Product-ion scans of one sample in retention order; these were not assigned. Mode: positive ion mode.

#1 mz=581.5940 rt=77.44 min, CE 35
mass/charge: 177.0286 209.2151 277.1717 291.1943 301.2830 313.8606 335.2288 337.9065 347.2502 365.2825 367.2280 393.0220 409.1696 423.4603 449.2915 451.2796 465.3109 493.1786 507.2792 509.3100 521.3520 523.1476 535.4905 536.1431 538.5443 560.7239 563.2672 564.6036
Rel. Int.: 247 111 224 156 170 116 173 126 217 169 145 241 207 267 181 119 190 279 503 149 279 999 150 144 115 125 205 247

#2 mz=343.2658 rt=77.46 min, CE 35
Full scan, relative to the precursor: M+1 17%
mass/charge: 282.2210 307.2354 325.1790
Rel. Int.: 43 33 999

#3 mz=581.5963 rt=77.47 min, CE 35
mass/charge: 179.0460 188.2128 223.7638 249.0090 251.2069 263.1884 279.2520 293.1157 297.1616 351.2507 365.2605 367.2437 387.0719 407.4219 463.4902 478.2545 493.4791 496.2445 504.4449 521.3110 523.1804 525.6479 535.1580 537.2776 550.1020 563.1164 564.6075 568.8981
Rel. Int.: 131 120 99 139 167 147 137 125 103 138 129 248 101 278 115 96 179 206 196 168 505 216 268 239 167 999 247 376

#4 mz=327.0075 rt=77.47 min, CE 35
mass/charge: 128.9710 131.0065 140.9974 142.9962 154.8747 169.1079 174.9677 183.1135 213.2062 227.1452 249.0883 250.9052 267.1592 269.1560 270.2018 281.1814 291.3213 309.1457
Rel. Int.: 37 22 30 40 35 23 153 26 46 48 114 795 20 34 57 49 55 999

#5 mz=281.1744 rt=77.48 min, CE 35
mass/charge: 123.0521 132.9646 155.0936 163.1000 164.9525 181.1709 183.0871 189.1810 205.0772 206.7680 221.1836 223.1616 225.0757 237.1227 239.1844 245.2896 252.8065 263.2910 265.0867
Rel. Int.: 77 23 20 21 648 36 999 27 24 101 444 58 78 33 56 142 23 225 189

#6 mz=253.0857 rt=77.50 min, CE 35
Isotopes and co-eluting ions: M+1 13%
mass/charge: 102.9787 108.9391 123.0348 129.0272 150.9272 152.0240 167.0010 169.1684 195.0576 197.1911 211.2584 217.2188 225.1462 235.1878 238.0947 239.0724
Rel. Int.: 21 24 33 82 999 42 20 25 42 63 30 98 91 170 116 37

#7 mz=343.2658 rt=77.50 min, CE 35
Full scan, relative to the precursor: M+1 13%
mass/charge: 282.1685 307.2538 325.1689
Rel. Int.: 46 43 999

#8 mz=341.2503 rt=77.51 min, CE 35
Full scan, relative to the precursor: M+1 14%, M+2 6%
mass/charge: 121.0745 135.0772 146.9703 160.9575 247.2640 305.3307 323.2229
Rel. Int.: 32 35 22 21 51 40 999

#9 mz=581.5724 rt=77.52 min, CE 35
mass/charge: 175.1308 197.0683 221.1887 251.0902 280.2287 312.9473 317.7850 320.6836 325.1994 327.3521 337.9606 339.3022 353.0980 361.1424 393.1895 467.2318 481.5870 496.7694 504.0758 507.3555 521.4102 522.4169 523.4183 539.8168 544.5628 546.3831 563.2657 564.0749
Rel. Int.: 101 227 123 112 307 101 227 156 218 161 188 97 110 116 252 107 242 149 112 190 238 112 161 344 112 117 999 168

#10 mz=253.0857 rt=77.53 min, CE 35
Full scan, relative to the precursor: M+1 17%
mass/charge: 103.0444 108.9717 122.9427 129.0394 147.0594 150.9715 165.2081 167.0570 169.1917 175.1964 179.2168 193.1397 195.0925 197.2367 206.0594 207.0404 211.0351 217.0927 225.0414 234.2346 235.1817 238.0574 239.0943
Rel. Int.: 28 31 54 104 21 999 22 37 33 23 30 37 41 73 32 25 26 55 120 44 196 159 27

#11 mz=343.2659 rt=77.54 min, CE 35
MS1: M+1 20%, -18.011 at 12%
mass/charge: 282.2083 307.1832 325.2067
Rel. Int.: 48 40 999

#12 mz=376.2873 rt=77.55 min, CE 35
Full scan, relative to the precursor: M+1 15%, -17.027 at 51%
mass/charge: 112.8764 132.0551 153.1733 168.9107 180.9720 186.2270 197.2011 199.2495 208.1713 211.1877 227.2430 253.0196 258.1597 270.3007 272.3376 302.8104 313.2273 323.2653 324.8315 328.3860 330.2028 330.9124 334.3275 341.1025 357.3928 358.4264 359.1399 367.1841
Rel. Int.: 33 45 39 30 139 84 83 36 31 86 92 69 74 33 77 45 116 51 124 36 68 89 95 642 39 999 439 33

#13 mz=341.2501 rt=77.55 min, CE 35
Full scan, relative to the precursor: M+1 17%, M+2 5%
mass/charge: 120.9762 135.1042 161.0179 247.2734 299.2673 305.1845 323.2037
Rel. Int.: 30 37 22 47 28 24 999

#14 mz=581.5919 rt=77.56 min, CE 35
mass/charge: 185.0986 252.1655 286.3544 335.1910 339.1929 344.9509 356.2661 365.4062 379.3793 383.2985 395.1869 407.1448 421.6562 428.4265 435.3129 446.1344 461.4453 477.3644 479.5789 493.4057 507.0615 509.2885 521.2904 522.1006 523.9341 563.2495 564.4998 566.1154
Rel. Int.: 96 286 110 233 129 104 129 93 120 166 216 108 178 151 247 97 257 95 273 290 155 117 303 133 129 999 96 110

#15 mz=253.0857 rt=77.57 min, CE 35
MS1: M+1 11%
mass/charge: 94.9752 102.8488 122.9666 129.0604 134.8496 136.9620 149.1020 151.0083 152.0222 154.9628 167.0660 169.2007 177.1085 178.9665 182.0426 185.1080 193.1852 197.0943 207.1906 212.0985 217.1837 225.1042 235.1406 238.1155
Rel. Int.: 25 25 66 137 24 31 25 999 27 26 61 68 22 39 22 34 35 64 30 31 62 128 294 195

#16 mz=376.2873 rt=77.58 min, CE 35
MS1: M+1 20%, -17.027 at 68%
mass/charge: 112.9967 114.8739 168.9693 170.0865 179.0776 181.0491 196.8185 209.0434 228.9733 234.2481 235.2615 244.2564 246.1620 255.1712 263.1172 287.0955 294.9749 297.9388 318.1298 320.1832 325.3206 330.3715 331.3055 335.0796 341.0617 342.3118 345.0724 357.3439
Rel. Int.: 176 56 64 60 247 109 64 71 140 68 77 156 97 199 72 86 85 86 64 352 64 89 60 72 999 72 155 68

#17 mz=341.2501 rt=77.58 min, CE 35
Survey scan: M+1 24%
mass/charge: 121.0646 135.0902 247.1860 305.2574 323.2296
Rel. Int.: 33 37 47 36 999

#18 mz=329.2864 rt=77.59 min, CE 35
mass/charge: 174.9714 177.0182 183.0347 197.0659 250.9303 252.9735 255.2474 293.0782 297.3047 301.2468 311.1488 312.1212
Rel. Int.: 149 66 36 30 459 999 57 34 42 23 334 28

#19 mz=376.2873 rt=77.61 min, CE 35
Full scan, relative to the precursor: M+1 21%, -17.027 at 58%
mass/charge: 121.0784 123.0726 136.9925 150.0047 155.1396 168.8120 184.9389 227.0717 228.1954 239.1130 254.9108 269.1442 270.2591 279.0732 289.1927 292.8726 314.1087 316.2255 320.2922 324.2956 327.2250 332.3362 335.1495 341.2007 345.2510 358.3517 359.2560 367.8034
Rel. Int.: 71 39 45 32 92 54 64 71 61 61 109 34 50 60 179 58 29 120 182 56 174 53 97 608 61 999 316 103

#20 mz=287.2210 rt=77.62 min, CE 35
mass/charge: 111.0915 125.0680 143.1631 144.9997 147.0287 153.1795 156.9296 163.0078 174.9677 177.1670 187.1282 189.1866 205.1932 212.1864 215.2422 223.0542 224.7721 227.1174 228.0802 231.1197 245.2322 255.1717 269.2003 270.2105 272.8858 283.3072
Rel. Int.: 47 134 31 89 68 32 24 50 178 89 35 96 22 35 79 146 212 53 24 48 33 499 999 26 123 28

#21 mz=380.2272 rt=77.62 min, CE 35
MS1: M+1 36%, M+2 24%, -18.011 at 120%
mass/charge: 121.1158 135.0211 137.1816 142.9791 167.1356 180.1329 223.1144 238.1612 250.0960 263.9132 266.3318 293.3290 317.3496 318.9847 320.1324 321.2877 322.3831 324.1385 333.1662 336.3800 338.8994 352.1907 353.3601 362.1990 363.4368 364.2920 366.1527 371.7561
Rel. Int.: 28 44 53 33 44 37 49 47 46 28 35 46 127 33 41 69 53 27 133 39 193 72 35 999 226 48 85 129

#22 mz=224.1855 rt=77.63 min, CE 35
mass/charge: 182.8545 200.8855 206.0423 207.1196 208.0018
Rel. Int.: 999 39 38 451 51

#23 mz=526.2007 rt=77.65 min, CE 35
mass/charge: 160.0888 209.1938 215.0655 221.2438 229.1616 232.1350 237.1004 265.1132 295.1962 298.2376 326.2034 350.4119 395.3859 396.7039 408.3713 420.0312 422.2394 437.5084 438.2661 466.2668 468.3648 477.1656 480.4487 489.2627 490.0349 507.8846 508.6053 509.4341
Rel. Int.: 183 191 191 127 206 238 198 160 127 150 155 326 156 138 313 218 192 202 150 399 300 135 214 147 209 946 462 999

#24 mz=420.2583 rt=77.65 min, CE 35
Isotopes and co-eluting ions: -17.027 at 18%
mass/charge: 123.0949 135.1703 139.0365 169.0479 182.1418 195.1978 214.0646 229.1839 238.9391 249.0056 276.0530 276.9927 285.1989 320.2087 335.1198 352.9741 357.3162 360.9774 368.9022 374.0789 374.8455 376.1493 384.1496 385.4155 388.9796 400.4149 401.7903 402.8158
Rel. Int.: 295 139 104 71 121 81 74 74 183 102 114 136 142 146 238 206 301 124 172 126 100 172 325 180 265 78 735 999

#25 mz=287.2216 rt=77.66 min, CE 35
mass/charge: 82.1147 121.1229 124.8630 137.0760 157.1724 174.8397 186.9155 199.0176 201.2247 214.9771 222.9059 224.9795 227.0343 228.1790 229.2415 245.1551 245.9202 255.1747 256.1651 259.1187 260.9856 269.1682 270.2684 271.1312 273.0914
Rel. Int.: 46 26 63 64 53 183 93 48 50 21 105 98 94 33 43 96 51 999 43 113 44 879 57 29 171

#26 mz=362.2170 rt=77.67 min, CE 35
mass/charge: 109.0002 113.0495 133.9595 152.0084 157.1366 169.0651 189.2175 194.9182 224.9848 227.1830 244.8049 254.3070 261.0657 274.1682 279.8871 281.1413 285.3336 304.2214 305.7032 311.3836 317.9204 330.3137 331.0343 332.0399 333.3293 334.3399 344.2635 345.1886
Rel. Int.: 129 57 230 100 93 72 104 270 81 68 62 99 135 67 136 134 114 165 175 76 105 55 109 95 167 58 999 575

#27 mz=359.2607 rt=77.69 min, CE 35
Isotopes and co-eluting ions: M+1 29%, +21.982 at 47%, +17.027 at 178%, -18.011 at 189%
mass/charge: 111.1270 147.0263 207.0918 247.1974 251.2897 261.0885 262.9989 265.3342 313.2669 322.9618 327.2861 331.1739 341.2109 342.1393
Rel. Int.: 26 36 23 34 44 23 27 32 44 51 35 85 999 74

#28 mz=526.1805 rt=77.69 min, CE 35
mass/charge: 179.2252 223.0703 266.2184 272.7798 309.2706 329.2249 342.0615 352.2128 353.3173 363.6637 382.4374 388.2117 396.3171 411.3200 412.3689 424.3822 445.1894 451.3819 465.3837 466.7033 476.7847 479.8054 481.3789 489.7179 490.7918 507.3735 508.4525 509.2172
Rel. Int.: 126 133 119 155 221 254 113 119 380 102 150 154 108 178 102 281 126 123 250 639 257 571 422 180 102 353 999 383

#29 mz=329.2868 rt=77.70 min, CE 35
mass/charge: 98.9990 136.9658 174.9558 176.7931 197.0968 215.1701 229.1198 250.9978 252.9430 255.1693 283.0184 292.8140 297.2076 311.0901 320.0453
Rel. Int.: 80 20 219 61 23 27 30 515 999 67 43 33 44 552 20

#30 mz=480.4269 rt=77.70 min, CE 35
mass/charge: 154.8758 165.0113 199.1024 209.0501 248.9953 266.2792 275.2834 311.0900 332.2819 364.3221 365.1654 382.2323 391.4221 399.3343 418.2099 419.2520 420.4297 422.4532 423.3227 434.2810 435.1410 444.8680 445.4693 447.2869 451.8963 456.4541 462.1632 463.0938
Rel. Int.: 173 126 174 124 125 131 174 89 209 74 166 74 82 117 222 67 737 627 574 117 199 687 118 60 110 124 281 999

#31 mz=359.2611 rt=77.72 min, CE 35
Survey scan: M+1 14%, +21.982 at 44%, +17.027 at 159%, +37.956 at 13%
mass/charge: 119.0756 182.9514 188.1197 210.8822 241.2590 247.2869 251.2189 255.1495 265.3111 292.9316 313.3483 315.3611 323.1781 341.2445 342.2361
Rel. Int.: 56 46 23 37 23 67 211 23 55 42 46 29 114 999 47

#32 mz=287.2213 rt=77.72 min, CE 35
mass/charge: 111.0948 118.9482 122.1193 125.0383 135.0092 148.0937 160.9905 173.1874 174.9537 176.9751 185.1805 187.0746 188.1909 197.1012 200.9714 212.2694 213.2414 215.2165 216.8674 222.9798 224.8546 229.0975 231.1195 241.0568 243.2959 255.2563 268.3123 269.1817
Rel. Int.: 39 41 60 180 93 32 46 36 540 32 117 268 34 93 56 67 79 89 48 176 170 61 32 191 48 987 84 999

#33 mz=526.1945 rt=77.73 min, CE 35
mass/charge: 239.2815 251.2012 253.2579 255.3183 265.2890 317.2942 337.1388 338.4006 339.3798 351.3439 353.3741 368.1675 438.2075 440.2876 453.2917 457.1810 463.1124 466.2521 468.3493 473.8829 476.9982 480.0079 481.0547 491.4543 502.4641 506.5972 508.1690 508.9705
Rel. Int.: 53 109 125 104 120 128 94 65 64 165 71 125 136 59 71 98 59 222 187 119 76 198 76 107 85 313 999 112

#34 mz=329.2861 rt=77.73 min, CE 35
mass/charge: 98.9129 123.0379 142.8953 147.0979 174.9911 176.9383 183.0587 196.8239 229.0727 250.9108 252.9448 255.1116 283.2106 287.8503 293.0327 297.3252 298.1094 311.1452 312.0438
Rel. Int.: 31 23 29 36 213 96 21 28 28 513 999 66 27 54 26 65 28 493 28

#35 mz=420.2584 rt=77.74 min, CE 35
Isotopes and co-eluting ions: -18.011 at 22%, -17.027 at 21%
mass/charge: 122.9449 138.9326 141.0672 145.1534 148.9292 152.8807 156.9372 161.1806 167.0635 179.1854 183.1421 195.2314 196.8852 236.1388 259.1925 292.9279 305.1519 325.3435 335.2679 363.3335 366.0284 366.9604 368.3458 370.7896 374.3459 375.3177 402.2397 403.1243
Rel. Int.: 99 108 104 172 72 139 139 82 99 85 150 89 109 96 106 135 89 117 87 137 89 149 160 212 108 366 999 901

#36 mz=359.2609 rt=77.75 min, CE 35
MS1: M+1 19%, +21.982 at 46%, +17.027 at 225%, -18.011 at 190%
mass/charge: 197.1288 231.2540 233.2924 247.2624 251.1622 257.3068 265.2593 271.2545 291.2192 299.1384 315.7083 323.2609 327.1356 341.1794 342.1511
Rel. Int.: 44 34 41 87 144 30 54 62 41 33 75 103 27 999 55

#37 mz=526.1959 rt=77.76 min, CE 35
mass/charge: 183.1143 210.0542 231.9787 237.2703 252.2269 253.0003 253.9874 257.0762 277.2376 297.9982 307.9675 314.1636 327.2089 352.0630 363.2830 371.4410 380.3121 394.3587 408.2859 424.3234 438.2326 451.4609 456.3515 466.3759 481.0032 482.0026 508.2598 511.1431
Rel. Int.: 168 81 121 149 86 364 93 171 86 130 160 112 180 181 90 134 135 86 100 120 96 196 135 133 81 136 999 134

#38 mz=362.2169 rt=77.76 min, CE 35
mass/charge: 108.0462 112.8627 123.0610 136.1353 157.0583 161.2018 179.1795 187.0903 229.0863 232.0359 236.0448 251.9878 253.1667 255.1573 269.2550 271.0751 283.3506 290.1680 305.1536 306.0578 326.3862 330.0847 331.0820 338.9191 339.6977 344.1775 345.0492 352.7362
Rel. Int.: 84 51 117 87 77 105 71 81 45 74 47 171 64 233 48 173 77 54 246 52 213 123 134 100 57 999 767 90

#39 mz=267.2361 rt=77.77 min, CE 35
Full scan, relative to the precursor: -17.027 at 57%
mass/charge: 80.9905 94.8753 96.9226 108.9837 121.0709 122.9177 125.0690 137.0829 151.0833 155.1823 157.1497 161.9575 169.0807 171.1920 179.1191 182.9995 191.0163 203.2160 209.0368 210.9424 221.2505 223.2050 231.1440 234.8349 239.0166 249.1282 250.8076 264.8942
Rel. Int.: 127 140 111 201 107 197 72 69 111 43 42 95 173 59 60 44 61 156 322 91 121 86 84 48 78 999 341 46

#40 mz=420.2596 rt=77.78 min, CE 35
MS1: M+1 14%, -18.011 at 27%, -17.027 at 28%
mass/charge: 124.9469 148.9062 165.0812 207.1424 209.2258 224.1013 249.1427 251.0422 251.9886 254.9854 265.2810 271.0279 293.0226 296.2982 297.0918 304.3666 309.3029 320.0502 325.2784 332.3791 356.9839 371.2015 375.8771 383.1566 384.6583 400.3899 401.9483 403.0807
Rel. Int.: 159 143 137 154 89 90 123 77 98 80 104 181 130 186 98 89 90 155 79 155 206 175 114 150 272 148 810 999

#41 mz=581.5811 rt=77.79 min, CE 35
mass/charge: 223.0845 233.2889 272.2808 287.2405 297.2718 330.9498 335.3610 337.3021 349.3352 369.3218 389.1031 409.2181 419.4084 421.1614 449.3854 451.1597 465.4604 479.5486 493.3718 503.2772 518.2380 520.3450 521.6202 523.4927 545.1889 549.6994 563.4680 564.3293
Rel. Int.: 103 120 143 310 160 183 116 173 320 286 118 289 125 131 100 361 378 108 143 142 110 146 291 128 99 106 999 118

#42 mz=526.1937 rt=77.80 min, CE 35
mass/charge: 239.0745 245.0662 264.9395 295.3598 297.1895 306.1699 307.3204 336.3091 337.4140 348.2538 358.2886 385.0491 423.2473 430.5242 435.1660 437.2887 450.3738 452.1587 465.8161 468.2932 472.9924 477.4957 482.7333 490.3613 495.0313 507.4155 508.0242 508.9717
Rel. Int.: 483 562 366 442 510 432 658 905 526 475 411 920 648 592 558 478 456 913 547 846 430 393 414 486 367 754 953 999

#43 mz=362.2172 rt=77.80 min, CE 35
mass/charge: 111.1209 113.0364 123.0000 124.1053 151.1257 156.0418 169.0794 180.8263 199.1636 203.0298 236.1732 243.2530 245.0999 283.2922 284.7051 298.8392 312.2850 316.2943 327.1416 330.6862 334.7059 344.1895 345.2323 348.0458
Rel. Int.: 73 102 97 54 57 32 85 90 37 37 214 48 62 43 68 78 37 103 189 102 23 999 369 288

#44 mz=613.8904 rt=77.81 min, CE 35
mass/charge: 209.0326 235.0478 250.9759 278.9403 295.2806 313.0196 325.2112 333.1872 339.3710 365.4249 367.2655 369.2230 450.2253 455.5052 463.6676 465.3560 470.1307 513.6668 533.4750 552.7761 553.5329 554.2850 555.2640 577.1762 577.8941 585.4874 595.5416 596.6310
Rel. Int.: 307 275 366 219 269 304 216 239 219 289 630 194 509 342 190 467 268 221 243 406 601 279 479 383 266 245 999 216

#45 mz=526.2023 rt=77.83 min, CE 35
mass/charge: 199.1951 219.1933 244.1887 309.1782 355.1768 365.3101 367.0070 393.1781 410.3086 412.4666 420.4151 438.2967 439.3997 445.5161 451.4440 466.3238 473.2278 477.3357 478.1490 480.1487 483.9752 484.8455 490.9473 498.2895 506.9216 507.5728 508.2874 509.2547
Rel. Int.: 145 203 352 372 219 161 170 362 121 144 178 326 199 186 875 120 160 614 261 243 205 120 206 293 137 203 741 999

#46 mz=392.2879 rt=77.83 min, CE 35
mass/charge: 123.0325 149.0244 150.0538 153.1895 165.1279 166.9547 262.2343 263.1882 269.2216 279.0988 279.8554 290.0214 293.2923 298.0873 299.2570 317.3766 318.6964 334.1596 341.1831 343.1913 346.1079 352.1106 356.2843 357.3067 361.0111 374.3134 375.2365 390.1692
Rel. Int.: 33 999 544 84 28 40 61 122 32 329 195 40 42 25 44 43 34 78 46 59 63 29 34 41 65 461 81 48

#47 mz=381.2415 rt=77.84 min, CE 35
mass/charge: 233.2751 251.1893 294.9929 307.1359 321.2217 323.1359 335.1020 339.8476 345.2394 363.2753 364.2690
Rel. Int.: 37 22 22 30 46 69 38 40 29 999 36

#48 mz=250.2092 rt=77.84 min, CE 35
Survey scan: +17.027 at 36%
mass/charge: 115.9779 116.9736 118.1141 137.9770 163.1375 165.9772 172.8334 173.9999 174.9847 175.7916 190.0597 194.1315 204.1473 205.8709 209.1079 221.9893 232.0789 232.9902
Rel. Int.: 123 122 20 22 25 23 199 999 34 65 39 64 220 20 69 89 505 31

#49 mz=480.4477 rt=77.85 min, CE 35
mass/charge: 140.9140 178.1295 208.9911 223.0530 268.3380 269.1442 309.2206 326.9756 337.2633 343.1758 378.0630 382.8123 386.2653 389.4339 392.2644 394.4003 407.3680 409.1706 419.4701 420.3794 421.2748 423.6793 433.1722 433.9244 443.7101 444.6786 462.4014 471.4417
Rel. Int.: 153 170 125 144 131 231 114 139 203 208 264 124 226 172 287 184 397 137 203 180 332 251 164 265 157 130 999 304

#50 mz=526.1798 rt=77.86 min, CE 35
mass/charge: 160.8784 236.8277 268.0986 277.2430 294.1391 311.2057 321.1125 326.7321 338.2172 339.3097 350.3233 352.9695 377.4328 380.0585 384.3640 410.4083 420.7103 423.3823 437.3694 466.4715 467.3622 468.4364 472.1557 477.4481 490.7411 493.6961 508.0278 508.9816
Rel. Int.: 390 516 219 258 271 999 279 329 694 541 272 208 279 230 299 323 248 421 250 260 349 640 231 665 462 269 883 771

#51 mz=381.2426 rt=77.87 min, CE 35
mass/charge: 157.8306 164.9843 178.9040 208.8800 235.1647 237.1251 267.1570 269.0568 274.9945 282.8747 293.3076 295.1401 305.7110 309.2383 321.2631 323.1198 335.2387 337.1447 339.8763 345.1150 357.9710 363.2914
Rel. Int.: 23 21 28 36 31 42 21 31 21 33 74 45 34 40 56 121 22 29 38 46 23 999

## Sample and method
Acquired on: LTQ-FT (Thermo Fisher Scientific)
Run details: blank injection
Data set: LC-MS analysis of parsley
